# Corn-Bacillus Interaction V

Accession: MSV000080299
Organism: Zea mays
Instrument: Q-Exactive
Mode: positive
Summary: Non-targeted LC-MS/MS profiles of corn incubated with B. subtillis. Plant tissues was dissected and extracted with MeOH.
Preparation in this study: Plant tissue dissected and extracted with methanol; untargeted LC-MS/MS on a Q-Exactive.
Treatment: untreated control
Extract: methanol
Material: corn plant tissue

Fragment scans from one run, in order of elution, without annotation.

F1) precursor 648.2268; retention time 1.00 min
main peaks, above 20% of base peak: m/z 166.0499, 405.0938, 196.0609, 224.0554, 138.0551, 387.0821, 238.0714, 359.0938, 271.0754, 327.0669, 406.1024, 331.0996
other peaks, below 20%: m/z 299.0691, 419.1154, 258.0793, 208.0634, 314.0687, 210.0422, 346.0972, 234.0423, 225.0615, 290.1038, 303.1023, 388.0883, 317.0797, 152.0721, 244.0640, 612.3914

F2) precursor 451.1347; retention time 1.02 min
main peaks, above 20% of base peak: m/z 166.0501, 138.0551, 140.0684
other peaks, below 20%: m/z 110.0600, 258.0756, 196.0611, 238.0744, 167.0552, 271.0757, 359.0941, 230.0842, 150.0568, 122.0612, 313.0851, 285.0903, 152.0730, 331.0980, 327.0630, 286.0748, 136.0405, 123.0455, 244.0640, 290.1065, 125.0607, 224.0588, 345.1105, 95.0497, 259.0820

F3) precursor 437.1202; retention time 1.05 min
main peaks, above 20% of base peak: m/z 166.0500, 138.0550
other peaks, below 20%: m/z 110.0601, 139.0409, 258.0793, 167.0558, 203.0728, 163.0411, 349.2647, 147.0460, 401.2629, 276.0883, 230.0840, 111.0447, 208.0633, 216.0684, 122.0610, 149.0247, 188.0733, 244.0617, 140.0693, 359.0906, 259.0854, 152.0718, 220.0990, 346.0970, 123.0453, 274.0786

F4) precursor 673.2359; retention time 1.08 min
main peaks, above 20% of base peak: m/z 188.0708, 205.0974, 146.0602
other peaks, below 20%: m/z 189.0741, 144.0823

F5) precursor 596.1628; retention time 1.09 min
main peaks, above 20% of base peak: m/z 352.1008, 266.0635, 353.0928, 234.0378, 185.0447
other peaks, below 20%: m/z 354.0931, 188.0722, 267.0694, 303.1414, 191.0326, 202.9974, 109.0815, 88.0093, 198.0195

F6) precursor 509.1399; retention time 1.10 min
main peaks, above 20% of base peak: m/z 266.0635, 493.2814, 234.0411
other peaks, below 20%: m/z 265.0903, 267.0695, 155.1195, 322.1469, 248.0558, 251.0723, 98.0975, 368.8510, 112.1129, 260.0956

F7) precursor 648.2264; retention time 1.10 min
main peaks, above 20% of base peak: m/z 166.0502, 196.0607, 224.0556, 405.0927, 387.0826, 138.0568, 238.0747, 327.0673
other peaks, below 20%: m/z 359.0954, 419.1157, 208.0622, 388.0899, 331.0971, 258.0793, 406.1003, 290.1075, 210.0425, 346.0920, 194.0474, 271.0752, 230.0832, 152.0722, 299.0704, 225.0611, 276.0886, 239.0768, 188.0728, 234.0400

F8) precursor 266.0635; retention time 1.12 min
main peaks, above 20% of base peak: m/z 204.1022, 147.0442, 177.0548
other peaks, below 20%: m/z 266.0634, 205.1056, 234.0374, 97.0760, 145.0288, 178.0588, 148.0480, 248.0530, 84.9597, 220.0587

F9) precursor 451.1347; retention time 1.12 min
main peaks, above 20% of base peak: m/z 166.0501, 138.0551, 140.0685
other peaks, below 20%: m/z 110.0613, 258.0761, 196.0631, 238.0754, 313.0867, 290.1062, 167.0554, 318.1022, 272.0947, 359.0912, 230.0846, 136.0406, 95.0501, 285.0911, 122.0609, 271.0757, 341.0834, 299.0693, 300.0893, 123.0449, 194.0473, 168.0663, 286.0727, 345.1147, 332.1182

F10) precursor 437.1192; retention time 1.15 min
main peaks, above 20% of base peak: m/z 166.0501, 138.0551
other peaks, below 20%: m/z 110.0604, 258.0764, 139.0390, 203.0703, 167.0552, 276.0911, 175.0781, 208.0632, 230.0849, 149.0255, 111.0453, 123.0450, 216.0671, 152.0715, 139.0595, 147.0457, 314.0693, 95.0498, 244.0625, 317.0812, 259.0838, 277.0928, 391.0533, 220.0997, 390.0533, 274.0786

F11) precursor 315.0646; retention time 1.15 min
main peaks, above 20% of base peak: m/z 226.0172, 180.0290
other peaks, below 20%: m/z 170.0271, 124.0395, 109.0523, 227.0207, 153.0008, 169.0214, 208.0092, 125.0070, 225.9965, 232.9315, 152.0358, 142.0336, 215.1425, 180.0148, 120.0122, 228.0154

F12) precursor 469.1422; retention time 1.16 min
main peaks, above 20% of base peak: m/z 138.0551, 140.0683, 166.0501
other peaks, below 20%: m/z 258.0760, 110.0601, 208.0606, 230.0814, 290.1019, 203.0705, 152.0708, 276.0860, 139.0586, 314.0643, 141.0721, 167.0533, 346.0931, 286.0749, 139.0396, 259.0851, 175.0760, 216.0656, 111.0442, 317.0766, 313.0810, 331.0936, 318.1000, 244.0602, 381.1280

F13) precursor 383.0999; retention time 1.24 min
main peaks, above 20% of base peak: m/z 323.0873, 324.0906, 185.0421
other peaks, below 20%: m/z 338.0876, 138.0551, 221.0457, 140.0684, 351.0888, 339.0960, 261.0906, 295.0963, 323.0517, 220.0639, 150.0562, 136.0624, 110.0609, 279.0997

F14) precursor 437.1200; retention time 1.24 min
main peaks, above 20% of base peak: m/z 166.0500, 138.0551
other peaks, below 20%: m/z 110.0602, 139.0407, 258.0800, 203.0735, 111.0454, 149.0256, 167.0555, 194.0474, 286.0752, 139.0600, 208.0620, 150.0566, 175.0777, 123.0453, 147.0457, 95.0498, 276.0897, 230.0854, 122.0612, 274.0817, 152.0717, 248.0941

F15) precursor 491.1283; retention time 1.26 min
main peaks, above 20% of base peak: m/z 491.1308, 265.0895, 340.0843, 441.0996, 251.0743, 464.2565, 160.0388, 418.1178, 98.0973, 155.1193, 385.1067
other peaks, below 20%: m/z 476.2613, 229.2055, 124.0876, 120.1535, 403.1165, 478.3342, 413.1025, 173.8228, 338.0700

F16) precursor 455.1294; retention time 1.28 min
main peaks, above 20% of base peak: m/z 138.0551, 166.0501
other peaks, below 20%: m/z 196.0602, 110.0614, 139.0409, 96.0453, 140.0721, 167.0555, 208.0633, 276.0884, 258.0774, 304.0852, 178.0518, 203.0722, 152.0722, 152.0361, 111.0454, 139.0598, 197.0658, 332.0823, 150.0558, 244.0628, 375.7732

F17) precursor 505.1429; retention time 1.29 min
main peaks, above 20% of base peak: m/z 385.1013, 417.1273, 160.0373, 353.0818, 418.1364
other peaks, below 20%: m/z 164.0362, 386.1078, 325.0832, 473.1231, 354.0852, 329.1152, 441.1008, 192.0646, 408.4704

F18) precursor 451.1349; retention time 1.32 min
main peaks, above 20% of base peak: m/z 166.0500, 138.0551
other peaks, below 20%: m/z 110.0601, 258.0756, 196.0606, 359.0892, 238.0755, 167.0557, 135.0452, 123.0457, 230.0835, 313.0842, 391.1182, 95.0495, 285.0911, 341.0813, 258.0538, 182.0835, 318.1017, 303.1016, 243.0781, 194.0476, 155.0720, 75.0451, 139.0403, 152.0724, 139.0601, 327.0643

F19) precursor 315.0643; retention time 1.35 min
main peaks, above 20% of base peak: m/z 226.0172, 216.1233
other peaks, below 20%: m/z 180.0318, 170.0271, 176.0916, 109.0525, 227.0201, 124.0395, 86.0968, 159.0657, 232.9311, 208.0095, 153.0024, 125.0073, 169.0209, 142.0339, 225.9972, 120.0126, 180.0152, 84.0813, 176.0790, 250.9419, 152.0358, 315.0672, 228.0160, 199.1830, 84.9604, 169.1355

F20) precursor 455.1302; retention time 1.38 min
main peaks, above 20% of base peak: m/z 138.0550, 166.0500, 196.0603
other peaks, below 20%: m/z 110.0614, 140.0721, 96.0455, 139.0406, 304.0861, 167.0553, 258.0786, 276.0904, 208.0625, 216.0670, 139.0595, 152.0356, 230.0847, 203.0719, 178.0519, 288.0909, 332.0811, 152.0726, 244.0623, 111.0452, 332.2717, 150.0578, 244.1324, 181.0510, 197.0663

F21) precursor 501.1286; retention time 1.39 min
main peaks, above 20% of base peak: m/z 189.0330, 143.0275
other peaks, below 20%: m/z 104.0166, 138.0551, 140.0683, 261.0540, 76.0219, 166.0524, 162.0223, 171.0223, 86.0069, 190.0363, 177.0330, 179.0488, 116.0180, 130.0500, 207.0435, 110.0602, 269.0592, 76.0403, 233.0629, 84.0454, 189.0095, 215.0520, 142.0342, 191.0318, 144.0132, 187.0562

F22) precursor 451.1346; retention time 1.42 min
main peaks, above 20% of base peak: m/z 166.0501, 138.0551
other peaks, below 20%: m/z 318.1029, 258.0765, 110.0603, 290.1064, 135.0458, 167.0555, 150.0572, 139.0408, 359.0938, 123.0455, 300.0890, 285.0895, 230.0839, 194.0478, 373.1078, 332.1170, 313.0855, 122.0609, 328.0855, 262.1088, 272.0948, 257.0963, 319.1046, 151.0401, 303.1021, 286.0738

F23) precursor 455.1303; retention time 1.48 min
main peaks, above 20% of base peak: m/z 138.0551, 166.0501
other peaks, below 20%: m/z 196.0612, 167.0556, 110.0612, 139.0405, 213.1263, 139.0595, 208.0630, 140.0715, 276.0899, 258.0796, 178.0520, 304.0841, 111.0452, 244.0637, 152.0720, 359.0916, 152.0361, 332.0797, 175.0781, 413.2653, 96.0448, 216.0677, 277.0734, 162.0573, 218.0826, 200.0758

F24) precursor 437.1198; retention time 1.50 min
main peaks, above 20% of base peak: m/z 166.0501, 138.0552
other peaks, below 20%: m/z 110.0601, 139.0394, 167.0538, 147.0441, 111.0442, 274.0834, 392.2802, 150.0573, 194.0479, 149.0253, 123.0455, 273.0803, 139.0604, 258.0794, 203.0720, 95.0496, 148.0487, 152.0723, 129.1394, 100.0763, 136.0407, 171.0678

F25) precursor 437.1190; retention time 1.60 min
main peaks, above 20% of base peak: m/z 166.0501, 138.0551, 139.0391, 164.0167
other peaks, below 20%: m/z 171.0654, 110.0602, 111.0441, 167.0535, 274.0794, 194.0473, 123.0454, 273.0806, 258.0804, 148.0490, 122.0612, 393.2185, 147.0461, 139.0604, 95.0499, 203.0723, 226.0740, 230.0834

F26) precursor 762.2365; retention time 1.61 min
main peaks, above 20% of base peak: m/z 280.0788
other peaks, below 20%: m/z 505.1421, 281.0829, 248.0573, 188.0346, 166.0521, 280.0502, 506.1521, 455.1130, 83.0109

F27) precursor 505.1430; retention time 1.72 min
main peaks, above 20% of base peak: m/z 417.1268, 505.1451, 160.0370, 455.1072, 163.0392, 385.1011, 340.0793, 418.1298
other peaks, below 20%: m/z 367.0975, 248.0562, 329.1174, 487.1425, 456.1176, 479.0519, 415.0379, 166.0506, 298.0716, 461.0440, 473.1242, 437.0977, 397.0285, 423.0865, 84.0814, 192.0649, 282.0755, 441.0958, 280.9978, 427.1192

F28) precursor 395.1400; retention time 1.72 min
main peaks, above 20% of base peak: m/z 163.0391, 138.0551
other peaks, below 20%: m/z 164.0424, 258.0760, 110.0602, 145.0287, 135.0443, 255.0178, 232.0706, 233.0772, 139.0586, 273.0279, 290.1021, 393.0494, 230.0809, 249.0287, 185.0416, 117.0337, 231.0180, 89.0386, 240.0872, 213.0070, 110.0713, 203.0228, 323.0438, 143.0020, 259.0800, 152.0705

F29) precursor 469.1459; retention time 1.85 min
main peaks, above 20% of base peak: m/z 166.0501, 138.0551, 226.0713
other peaks, below 20%: m/z 167.0535, 110.0602, 194.0450, 139.0585, 111.0441, 227.0750, 258.0752, 208.0606, 152.0709, 195.0485, 122.0600, 171.0660, 123.0444, 276.0869, 447.3467, 139.0396, 203.0700

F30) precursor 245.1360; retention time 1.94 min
main peaks, above 20% of base peak: m/z 245.1360
other peaks, below 20%: m/z 86.0966, 87.0998, 132.1019, 124.0871
